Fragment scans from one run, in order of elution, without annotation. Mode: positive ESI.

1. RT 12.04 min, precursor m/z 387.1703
151.0758  69
152.0795  15
177.0919  13
189.0912  19
190.1063  7
201.0966  14
203.1062  18
231.1027  9
268.1252  8
283.0971  25
284.1050  13
289.1140  8
298.1222  100
299.1223  28
300.1456  9
308.1342  9
311.1297  18
319.1312  8
320.1396  22
321.1490  10
324.1271  9
351.1631  15

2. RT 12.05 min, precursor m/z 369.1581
136.0521  17
151.0759  62
152.0770  7
165.0982  7
172.0878  8
189.0933  15
201.0935  17
203.1011  7
268.1055  8
283.0936  48
284.1045  13
289.1151  7
298.1212  100
299.1277  25
305.1149  13
311.1287  24
319.1417  11
320.1400  27
321.1112  7
324.1379  8
336.1315  11
351.1595  10

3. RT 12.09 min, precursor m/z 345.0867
79.0525  15
117.0693  13
284.0638  53
301.0639  13
329.0623  100
330.0759  31

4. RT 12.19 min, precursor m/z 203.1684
67.0552  23
69.0703  13
77.0348  8
79.0548  24
81.0710  33
91.0544  43
92.0555  10
93.0715  38
95.0851  39
105.0702  100
107.0847  35
109.0997  27
117.0692  10
119.0856  64
121.1017  14
123.1204  10
131.0845  8
133.1021  28
145.1033  8
147.1174  34
159.1154  16
161.1346  11

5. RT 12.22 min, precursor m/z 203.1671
67.0540  40
69.0715  9
79.0546  35
81.0697  32
91.0547  47
93.0688  46
95.0865  40
105.0713  100
107.0842  43
109.0978  24
117.0700  14
119.0864  75
121.0993  23
123.1166  12
131.0841  23
133.1000  35
135.1170  14
145.1024  14
147.1164  43
148.1208  19
159.1142  15
161.1330  14

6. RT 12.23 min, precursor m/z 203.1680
67.0529  27
69.0711  9
77.0401  11
79.0553  13
81.0708  40
91.0557  35
93.0688  48
95.0861  41
105.0704  100
107.0852  29
109.1000  31
119.0842  69
120.0877  11
121.0988  13
123.1213  11
131.0864  10
133.1006  42
145.1064  17
147.1175  61
149.1308  8
159.1144  18
161.1339  21

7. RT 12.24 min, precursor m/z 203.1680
67.0543  20
69.0696  15
77.0472  13
79.0543  19
81.0695  38
91.0537  46
93.0720  38
95.0849  53
105.0699  100
107.0861  29
109.1010  30
117.0693  13
119.0864  71
121.1055  12
123.1195  11
131.0869  11
133.1035  32
135.1184  16
145.0977  18
146.1057  10
147.1181  37
161.1319  11

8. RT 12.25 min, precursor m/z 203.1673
67.0527  43
69.0688  14
79.0530  29
81.0697  48
91.0556  40
93.0710  51
95.0850  58
105.0708  95
106.0717  13
107.0844  24
109.1017  37
117.0715  11
119.0861  100
120.0903  13
121.0998  19
123.1185  16
131.0850  25
133.1017  40
135.1157  14
145.1012  30
147.1161  56
161.1308  21

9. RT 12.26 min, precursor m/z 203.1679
67.0551  23
69.0716  14
77.0374  18
79.0544  27
81.0704  42
91.0543  61
93.0690  39
95.0856  56
105.0700  100
107.0855  37
109.1015  45
117.0696  13
119.0863  75
121.0999  16
123.1176  13
131.0840  29
133.0996  26
135.1148  10
145.1013  24
147.1203  28
161.1370  10
173.1341  12

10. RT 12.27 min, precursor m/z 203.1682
67.0553  31
69.0691  20
79.0549  27
81.0695  50
91.0539  62
93.0701  38
95.0849  70
105.0711  92
107.0864  57
109.1008  52
117.0736  11
119.0857  100
121.1012  27
123.1146  24
131.0890  15
133.1034  32
145.1033  33
147.1159  69
148.1172  10
149.1277  11
159.1219  10
161.1286  18

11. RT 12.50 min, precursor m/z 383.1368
79.0528  9
109.0668  6
133.0647  22
137.0612  100
138.0639  13
151.0873  7
161.0614  53
162.0613  12
199.0756  42
203.0888  7
231.0807  26
259.0782  21
260.0796  19
263.1120  20
264.1099  9
276.0793  15
277.0820  8
291.1032  87
292.1081  29
293.1089  10
323.1292  13
324.1272  8

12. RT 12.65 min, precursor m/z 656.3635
151.0744  34
201.0926  5
219.1739  5
247.0956  100
248.0995  15
385.1732  15

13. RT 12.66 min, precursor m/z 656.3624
109.1087  4
151.0765  15
219.1797  4
247.0980  100
248.0971  19
385.1677  11
386.1627  5
624.2770  3

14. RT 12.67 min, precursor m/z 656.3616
151.0782  19
235.1805  4
247.0979  100
248.0985  24
249.0983  4
385.1680  13
386.1634  4

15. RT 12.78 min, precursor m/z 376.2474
209.1296  41
292.2047  100
293.1942  46
302.1900  82
358.2569  21

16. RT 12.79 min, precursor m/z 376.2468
209.1292  25
210.1237  14
218.1320  8
219.1099  7
219.1530  7
274.2096  8
275.1766  12
292.1998  69
293.1888  64
294.1988  10
302.1864  100
303.1941  14
336.1349  7
358.2459  9

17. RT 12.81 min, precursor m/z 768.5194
376.2584  100
377.2585  20
378.2908  6
393.2881  88
394.2888  19
519.1867  3

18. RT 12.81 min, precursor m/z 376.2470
125.0715  7
208.1468  7
209.1287  49
210.1267  8
218.1313  9
218.1910  4
219.1110  6
275.1815  17
292.2033  71
293.1902  66
294.1890  8
302.1869  100
303.1908  25
358.2467  16
359.2518  5

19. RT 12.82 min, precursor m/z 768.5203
376.2604  100
377.2656  21
378.2678  6
393.2877  70
394.2821  19
395.2898  3
665.4668  2

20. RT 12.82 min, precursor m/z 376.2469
125.0704  5
208.1456  6
209.1276  46
210.1253  10
218.1251  13
274.1868  5
275.1754  16
292.2015  68
293.1869  64
294.1837  8
302.1857  100
303.1850  27
358.2516  17
359.2742  6

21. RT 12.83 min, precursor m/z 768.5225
263.9923  1
376.2597  100
377.2596  24
378.2743  4
393.2864  69
394.2862  17
395.3113  3
478.5354  1

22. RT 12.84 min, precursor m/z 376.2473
125.0691  4
208.1511  4
209.1295  31
210.1342  6
218.1313  7
274.1920  4
275.1809  12
292.2028  64
293.1890  58
294.1887  14
302.1854  100
303.1924  16
358.2476  18

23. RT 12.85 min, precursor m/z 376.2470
208.1417  5
209.1295  37
210.1198  8
218.1288  9
219.1154  5
275.1755  16
292.2026  71
293.1891  68
294.1939  11
302.1870  100
303.1885  17
358.2473  20

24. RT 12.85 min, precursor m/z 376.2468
209.1275  45
210.1288  6
218.1287  7
275.1754  14
292.2044  55
293.1886  72
294.1897  11
302.1861  100
303.1897  17
358.2533  16

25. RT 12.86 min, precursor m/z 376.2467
209.1285  43
210.1245  7
218.1305  8
219.1223  4
275.1726  18
292.2045  76
293.1880  69
294.1924  12
302.1861  100
303.1909  21
358.2464  13
359.2513  6

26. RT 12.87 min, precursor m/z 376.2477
208.1417  5
209.1280  49
210.1279  7
218.1290  9
275.1756  17
292.2034  69
293.1878  73
294.1880  12
302.1861  100
303.1905  18
358.2481  18

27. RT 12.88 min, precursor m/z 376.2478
126.0543  5
208.1470  5
209.1285  33
210.1266  6
218.1264  8
219.1164  5
275.1727  15
292.2010  70
293.1878  70
294.1897  14
302.1872  100
303.1900  20
358.2544  14
359.2512  4

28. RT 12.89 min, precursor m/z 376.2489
208.1419  5
209.1278  40
210.1382  8
218.1351  9
219.1110  5
275.1763  13
292.2013  74
293.1879  68
294.1982  13
302.1853  100
303.1881  18
358.2469  22
359.2438  5

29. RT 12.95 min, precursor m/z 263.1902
67.0531  5
81.0682  11
92.0579  6
93.0651  8
95.0621  6
95.0870  8
105.0867  6
107.0883  5
109.1066  10
119.0875  13
123.1158  13
133.0990  6
145.0997  5
147.1160  21
156.1155  6
175.1432  7
205.1592  100
206.1629  12

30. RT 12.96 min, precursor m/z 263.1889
67.0552  6
79.0524  4
81.0683  12
91.0529  7
93.0686  9
95.0490  7
95.0864  16
105.0706  17
107.0850  10
109.1016  29
119.0838  5
121.0995  8
123.1175  8
131.0854  7
133.0999  9
145.1054  4
147.1182  29
163.1436  5
187.1457  5
203.1783  11
205.1590  100
206.1624  17

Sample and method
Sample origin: Eremophila youngii
Mass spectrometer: micrOTOF-Q II
Run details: phylogenetic clade: h3; setting: eremean; material: leaf extract
Title: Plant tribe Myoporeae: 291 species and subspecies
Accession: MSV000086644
